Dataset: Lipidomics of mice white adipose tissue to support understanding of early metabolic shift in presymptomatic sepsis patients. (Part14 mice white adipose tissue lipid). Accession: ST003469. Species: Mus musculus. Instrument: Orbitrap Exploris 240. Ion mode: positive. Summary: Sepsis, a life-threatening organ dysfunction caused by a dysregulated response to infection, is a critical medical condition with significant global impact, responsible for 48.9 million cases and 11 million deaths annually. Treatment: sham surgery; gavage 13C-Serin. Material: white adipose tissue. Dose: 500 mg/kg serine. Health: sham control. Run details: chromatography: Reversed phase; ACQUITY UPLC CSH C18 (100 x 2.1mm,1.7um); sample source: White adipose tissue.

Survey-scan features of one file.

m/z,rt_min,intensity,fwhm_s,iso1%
505.423,7.74,6.8e5,9,42
710.512,7.75,5.8e6,9,52
612.520,7.75,3.9e6,8,41
411.383,7.75,9.2e5,7,29
633.450,7.75,9.0e5,7,38
565.465,7.75,7.7e5,9,-
610.505,7.76,1.5e6,7,42
640.551,7.76,1.2e6,9,47
668.583,7.76,1.0e6,8,52
652.516,7.77,9.4e5,7,-
615.459,7.77,9.3e5,8,56
482.457,7.77,8.7e5,11,35
510.488,7.78,7.8e5,11,33
465.430,7.79,2.3e6,9,38
717.591,7.79,1.8e6,10,66
730.572,7.79,1.6e6,12,-
538.519,7.79,1.2e6,11,43
655.569,7.79,1.2e6,9,20
704.232,7.79,1.0e6,6,33
712.520,7.79,1.0e6,11,34
461.435,7.80,5.9e6,14,32
598.505,7.80,1.9e6,8,38
496.473,7.80,1.4e6,10,46
578.479,7.80,7.1e5,9,55
524.504,7.81,1.6e6,14,28
682.594,7.81,9.0e5,10,34
626.535,7.81,8.8e5,10,-
820.585,7.82,2.9e6,8,59
430.380,7.82,1.2e6,9,26
607.412,7.82,1.1e6,7,41
706.562,7.82,1.1e6,11,53
397.331,7.82,8.7e5,8,31
657.506,7.83,5.4e6,8,53
586.483,7.83,2.8e6,7,35
673.480,7.83,2.6e6,8,43
822.541,7.83,1.9e6,8,48
788.544,7.85,4.1e6,8,48
694.600,7.85,2.9e6,8,43
385.274,7.85,1.4e6,7,34
762.504,7.85,1.2e6,7,49
698.541,7.86,7.0e5,5,-
680.583,7.87,6.0e6,8,41
762.600,7.87,2.3e6,10,47
662.536,7.88,2.2e6,7,43
766.576,7.88,2.1e6,7,44
676.551,7.88,1.7e6,9,37
736.529,7.88,8.8e5,12,45
640.587,7.88,7.9e5,8,38
655.434,7.89,1.7e6,8,40
700.553,7.89,1.0e6,7,40
608.489,7.89,9.5e5,10,54
639.460,7.90,2.6e6,7,46
521.493,7.90,7.7e5,9,-
702.568,7.91,6.7e5,10,-
768.590,7.92,5.9e6,10,55
536.504,7.92,9.0e5,9,-
447.420,7.93,9.0e5,15,41
730.602,7.93,8.5e5,7,56
679.492,7.93,7.9e5,7,66
547.469,7.94,1.0e6,7,41
674.536,7.96,3.1e6,7,42
501.428,7.96,1.7e6,18,35
706.598,7.96,1.5e6,7,44
650.536,7.97,3.6e6,8,45
655.490,7.97,9.2e5,7,-
507.477,7.97,8.5e5,9,-
748.528,7.98,3.7e6,10,47
626.478,7.98,2.0e6,11,-
617.418,7.99,1.4e6,10,38
860.615,7.99,7.5e5,9,66
479.446,8.00,5.7e6,8,36
601.444,8.00,2.5e6,8,44
496.473,8.00,1.3e6,7,-
816.215,8.00,8.0e5,6,82
690.506,8.00,7.7e5,9,-
587.486,8.00,6.9e5,8,-
624.520,8.01,3.6e6,9,47
815.215,8.01,8.5e5,8,-
967.318,8.02,2.0e6,8,-
945.199,8.02,1.9e6,6,-
947.197,8.02,1.5e6,8,55
889.231,8.02,1.1e6,7,84
299.062,8.02,1.0e6,8,-
639.538,8.02,9.7e5,9,-
925.173,8.02,9.1e5,8,-
627.482,8.02,8.5e5,11,-
578.478,8.02,7.5e5,10,-
850.251,8.03,3.2e6,8,77
968.321,8.03,2.0e6,8,56
925.149,8.03,1.4e6,8,86
925.393,8.04,1.4e6,7,91
965.296,8.04,1.1e6,7,-
925.368,8.04,9.6e5,7,93
505.462,8.04,7.4e5,20,-
966.315,8.05,2.8e6,8,-
698.512,8.05,2.3e6,8,48
638.536,8.05,2.0e6,10,-
946.201,8.05,1.6e6,6,-
743.175,8.05,1.3e6,8,73
359.029,8.05,1.2e6,6,32
355.070,8.05,1.1e6,8,36
526.448,8.06,1.8e6,7,43
311.258,8.06,1.7e6,12,26
489.430,8.06,1.2e6,13,40
796.526,8.06,1.0e6,7,53
926.171,8.06,9.1e5,8,47
494.457,8.06,8.0e5,8,36
643.491,8.06,8.0e5,7,-
531.402,8.06,6.9e5,7,35
780.551,8.07,4.1e6,8,47
608.524,8.07,7.1e5,12,-
571.434,8.08,2.7e6,12,43
594.510,8.08,1.6e6,7,40
738.542,8.08,6.7e5,18,-
796.584,8.10,5.3e6,11,47
756.623,8.10,1.9e6,10,17
587.407,8.10,1.5e6,12,47
906.606,8.10,1.3e6,7,64
714.541,8.10,1.0e6,10,48
775.595,8.12,2.1e6,10,45
788.519,8.12,8.7e5,8,44
752.607,8.13,5.9e6,10,-
437.399,8.13,1.9e6,9,-
657.506,8.13,1.6e6,7,45
695.568,8.13,7.2e5,10,-
858.185,8.14,6.9e5,9,-
673.480,8.14,6.8e5,7,-
636.520,8.16,2.5e6,9,49
608.489,8.16,1.1e6,9,38
818.193,8.16,1.1e6,8,78
666.603,8.16,7.6e5,9,-
700.553,8.16,6.9e5,8,37
554.514,8.17,1.8e6,12,43
770.568,8.17,1.8e6,9,45
817.193,8.17,1.3e6,9,-
517.423,8.17,1.1e6,8,30
641.476,8.17,1.0e6,9,44
857.184,8.17,7.8e5,8,-
500.468,8.17,7.4e5,6,-
588.499,8.17,7.0e5,8,44
895.278,8.17,6.8e5,9,75
894.277,8.17,6.8e5,9,-
809.589,8.18,5.7e6,18,-
908.294,8.18,3.0e6,8,74
708.614,8.18,2.1e6,9,51
536.504,8.18,1.7e6,8,35
880.262,8.18,1.5e6,10,86
704.566,8.18,1.5e6,7,45
477.430,8.18,8.5e5,12,-
818.606,8.19,3.7e6,10,53
686.512,8.19,1.6e6,14,50
647.459,8.19,9.7e5,8,51
576.497,8.19,7.7e5,10,40
512.467,8.20,1.2e6,12,37
788.555,8.20,1.2e6,8,54
522.488,8.20,1.0e6,27,46
709.524,8.20,7.3e5,8,45
792.553,8.22,2.1e6,8,52
806.567,8.23,2.4e6,10,55
463.413,8.23,7.0e5,8,-
725.531,8.24,2.1e6,10,37
441.431,8.24,1.2e6,6,-
540.499,8.24,7.8e5,8,49
550.520,8.24,7.6e5,5,23
423.420,8.25,2.8e6,7,28
435.420,8.25,1.3e6,8,32
821.618,8.25,7.4e5,8,47
495.441,8.26,1.4e6,8,36
481.462,8.26,9.5e5,8,-
724.528,8.27,4.6e6,9,-
770.510,8.27,2.7e6,8,52
653.555,8.28,6.4e6,11,33
603.452,8.28,1.7e6,10,-
1496.045,8.28,1.4e6,6,89
776.232,8.28,1.3e6,10,70
612.522,8.28,9.2e5,7,44
546.485,8.28,9.0e5,8,38
786.478,8.28,8.6e5,8,58
638.536,8.29,5.7e6,10,43
243.195,8.29,1.7e6,7,17
341.269,8.30,1.4e6,9,25
482.457,8.30,7.4e5,18,-
622.505,8.31,2.3e6,8,44
506.493,8.31,2.0e6,7,39
524.504,8.32,2.6e6,8,33
512.504,8.32,2.1e6,7,29
860.616,8.32,1.5e6,9,-
456.441,8.32,1.1e6,7,35
1179.898,8.32,7.0e5,8,80
610.505,8.32,6.8e5,10,-
325.237,8.32,6.8e5,7,19
484.472,8.35,1.8e6,7,30
700.235,8.35,1.0e6,8,-
477.371,8.36,1.1e6,8,38
498.488,8.36,1.0e6,9,33
441.421,8.36,9.5e5,7,-
556.529,8.36,7.7e5,16,44
701.235,8.36,7.6e5,7,52
861.620,8.36,7.1e5,10,-
461.397,8.37,3.5e6,7,34
